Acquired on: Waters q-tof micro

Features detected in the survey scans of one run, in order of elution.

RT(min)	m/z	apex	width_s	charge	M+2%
5.79	906.612	2.4e3	2	-	-
5.79	565.561	1.7e3	1	-	-
5.79	897.639	1.6e3	4	-	-
5.79	855.657	1.5e3	2	-	-
5.80	728.559	2.8e3	3	1	-
5.80	814.145	7.7e3	2	-	-
5.80	426.320	4.0e3	2	2	-
5.80	832.660	2.0e3	2	2	-
5.80	814.547	1.5e3	2	1	-
5.81	184.074	1.0e4	3	1	-
5.81	814.531	1.7e3	2	-	-
5.81	946.720	4.1e3	2	1	-
5.81	824.622	2.1e3	3	-	-
5.82	808.640	2.2e3	1	-	-
5.82	629.554	1.9e3	3	-	-
5.82	971.643	2.4e3	3	1	-
5.82	786.608	3.4e3	6	-	-
5.83	854.612	5.4e3	2	1	-
5.83	828.594	4.2e3	2	1	23
5.83	341.305	2.8e3	3	-	-
5.83	870.689	6.0e3	6	-	-
5.83	906.627	5.1e3	3	-	-
5.83	639.576	3.5e3	3	-	-
5.83	698.260	3.1e3	2	1	50
5.83	836.555	1.7e3	3	-	-
5.83	871.721	1.6e3	2	-	-
5.83	849.698	1.5e3	1	-	-
5.83	628.549	1.4e3	3	-	-
5.83	782.610	8.4e3	3	1	-
5.83	643.529	5.3e3	2	1	12
5.83	880.616	4.1e3	6	-	-
5.83	659.503	3.7e3	2	-	-
5.83	861.685	2.6e3	3	-	-
5.83	756.581	2.0e3	2	-	-
5.83	660.517	1.7e3	2	-	-
5.83	836.538	1.6e3	3	-	-
5.83	633.489	1.5e3	3	-	-
5.84	782.605	8.8e3	2	1	-
5.84	890.665	5.7e3	4	-	-
5.84	874.684	3.3e3	2	-	-
5.84	664.590	3.2e3	6	-	-
5.84	774.637	1.9e3	3	1	-
5.84	669.549	1.9e3	2	-	-
5.84	806.605	2.0e3	4	-	-
5.84	804.589	1.6e3	3	1	-
5.85	861.671	2.4e3	2	-	-
5.85	759.606	1.5e3	2	-	-
5.85	852.638	4.7e3	1	-	-
5.85	603.592	2.6e3	3	-	-
5.85	945.628	1.7e3	1	1	-
5.86	848.656	4.0e3	2	1	-
5.86	846.680	2.9e3	3	-	-
5.86	620.600	1.9e3	2	1	-
5.86	670.594	1.5e3	2	-	-
5.86	845.686	1.4e3	3	-	-
5.86	853.689	2.9e3	3	-	-
5.86	872.615	2.2e3	3	-	-
5.86	918.696	1.5e3	6	1	-
5.86	902.704	2.5e3	1	-	-
5.87	891.666	3.2e3	4	-	-
5.87	879.640	1.7e3	2	-	-
5.87	873.632	1.6e3	2	-	-
5.87	852.651	7.3e3	2	-	-
5.87	916.677	2.1e3	5	1	63
5.89	762.636	8.4e3	3	1	14
5.89	836.539	1.4e3	2	-	-
5.89	704.668	9.0e3	3	1	-
5.90	667.501	1.4e3	2	-	-
5.90	746.586	1.4e3	3	-	-
5.90	637.627	9.8e3	2	1	-
5.90	830.663	3.3e3	4	1	-
5.90	675.582	3.0e3	2	1	-
5.90	605.511	2.1e3	3	-	-
5.90	389.305	1.8e3	1	-	-
5.90	746.606	1.5e3	3	-	-
5.90	695.678	3.7e3	2	1	-
5.90	898.665	3.3e3	2	-	-
5.90	632.539	2.7e3	3	1	-
5.90	808.638	2.4e3	1	-	-
5.90	621.488	1.9e3	2	-	-
5.90	838.556	1.6e3	8	1	-
5.91	659.605	7.3e3	2	1	-
5.91	576.573	3.6e3	3	1	-
5.91	709.513	1.7e3	13	1	-
5.91	822.601	3.7e3	4	1	-
5.91	616.567	3.5e3	2	1	-
5.91	594.581	1.7e3	2	1	-
5.91	682.687	1.7e3	2	-	-
5.91	840.577	1.5e3	2	-	-
5.91	643.520	1.4e3	2	1	-
5.91	678.652	2.9e3	3	1	20
5.91	846.601	2.1e3	2	1	-
5.91	899.673	2.0e3	3	-	-
5.91	896.724	1.9e3	1	-	-
5.91	804.594	1.9e3	2	-	-
5.91	652.636	1.7e3	2	-	-
5.91	682.677	1.4e3	2	-	-
5.92	620.599	3.9e3	2	1	15
5.92	642.581	8.2e3	3	1	-
5.92	669.544	6.6e3	4	1	10
5.92	685.521	5.9e3	3	1	-
5.92	658.554	4.0e3	3	-	-
5.92	791.565	2.7e3	6	-	-
5.92	794.605	2.3e3	3	1	-
5.92	708.530	1.9e3	2	-	-
5.93	602.589	7.9e3	3	1	7
5.93	643.579	3.7e3	2	-	-
5.93	804.583	2.5e3	2	1	-
5.93	692.616	1.6e3	2	1	-
5.93	647.564	1.5e3	3	-	-
5.93	826.639	7.1e3	3	1	-
5.93	664.589	5.4e3	3	1	-
5.93	630.618	4.1e3	2	1	-
5.93	896.704	1.8e3	3	-	-
5.93	621.596	1.7e3	3	1	-
5.94	648.630	5.3e3	2	1	-
5.94	868.735	4.3e3	3	-	-
5.94	854.705	2.9e3	1	-	-
5.94	744.592	2.1e3	3	-	-
5.94	870.728	1.5e3	1	-	-
5.94	796.590	3.0e3	5	1	20
5.94	655.571	1.6e3	2	1	-
5.94	608.571	1.4e3	2	-	-
5.94	855.733	1.4e3	2	-	-
5.94	827.695	6.3e3	3	-	-
5.94	891.665	1.4e3	3	-	-
5.95	770.571	5.4e3	2	1	13
5.95	695.561	2.8e3	2	-	-
5.95	693.527	1.9e3	2	1	-
5.95	677.555	1.7e3	3	-	-
5.95	805.644	1.6e3	2	-	-
5.95	828.711	3.4e3	3	-	-
5.95	874.665	2.8e3	3	-	-
5.95	842.656	2.3e3	1	-	-
5.95	695.546	2.2e3	2	1	-
5.95	838.560	1.5e3	4	1	74
5.95	677.545	1.4e3	3	-	-
5.95	796.577	2.7e3	3	-	-
5.95	711.534	1.6e3	4	-	-
5.96	631.527	4.5e3	2	-	-
5.96	920.710	3.4e3	3	1	31
5.96	708.510	3.1e3	14	-	-
5.96	812.548	1.5e3	8	-	-
5.96	647.501	3.6e3	4	1	23
5.96	673.517	2.0e3	2	-	-
5.96	657.547	1.6e3	3	-	-
5.97	840.571	1.5e3	2	-	-
5.97	657.564	1.6e3	2	-	-
5.97	906.684	4.3e3	3	-	-
5.98	853.661	8.9e3	3	1	22
5.98	605.509	1.4e3	2	-	-
5.98	822.624	9.8e3	3	1	-
5.98	831.668	5.4e3	4	-	-
5.98	669.526	4.2e3	2	1	-
5.98	626.577	1.9e3	3	-	-
5.98	621.485	1.4e3	3	-	-
5.99	826.661	7.1e3	3	-	-
5.99	905.672	5.1e3	3	-	-
5.99	810.672	4.6e3	1	-	-
5.99	653.550	4.1e3	2	1	19
5.99	604.602	2.2e3	2	1	-
5.99	830.666	1.1e4	6	-	-
5.99	801.613	2.2e3	2	-	-
5.99	883.693	1.7e3	2	-	-
6.00	628.603	9.9e3	3	1	-
6.00	851.666	4.1e3	3	-	-
6.00	842.716	3.2e3	3	1	20
6.00	878.669	3.2e3	2	-	-
6.00	809.625	2.6e3	3	-	-
6.00	824.634	2.6e3	3	-	-
6.00	746.595	2.1e3	5	-	-
6.00	947.731	1.6e3	6	-	-
6.00	840.684	1.4e3	2	-	-
6.00	704.669	7.1e3	2	1	-
6.00	646.613	6.9e3	2	1	-
6.00	944.697	2.7e3	1	-	-
6.00	1022.752	1.4e3	2	1	-
6.00	684.570	6.8e3	2	1	-
6.00	944.721	3.6e3	1	-	-
6.00	832.239	2.2e3	3	-	-
6.00	904.705	1.4e3	2	-	-
6.01	850.673	5.7e3	4	-	-
6.01	833.243	2.2e3	2	1	-
6.01	648.623	2.3e3	2	-	-
6.01	690.646	1.4e3	1	-	-
6.01	734.569	1.4e3	5	-	-
6.01	834.637	1.4e3	2	-	-
6.02	944.711	5.9e3	2	1	-
6.02	972.742	2.6e3	3	1	21
6.02	775.617	2.6e3	2	-	-
6.02	801.663	6.1e3	3	-	-
6.02	690.601	2.2e3	3	-	-
6.02	882.693	2.1e3	5	-	-
6.03	811.668	6.4e3	3	1	-
6.03	622.614	5.5e3	5	1	-
6.03	695.557	3.5e3	2	1	-
6.03	822.672	3.2e3	2	-	-
6.03	823.674	2.8e3	2	-	-
6.03	691.605	1.6e3	3	-	-
6.03	701.409	1.5e3	6	-	-
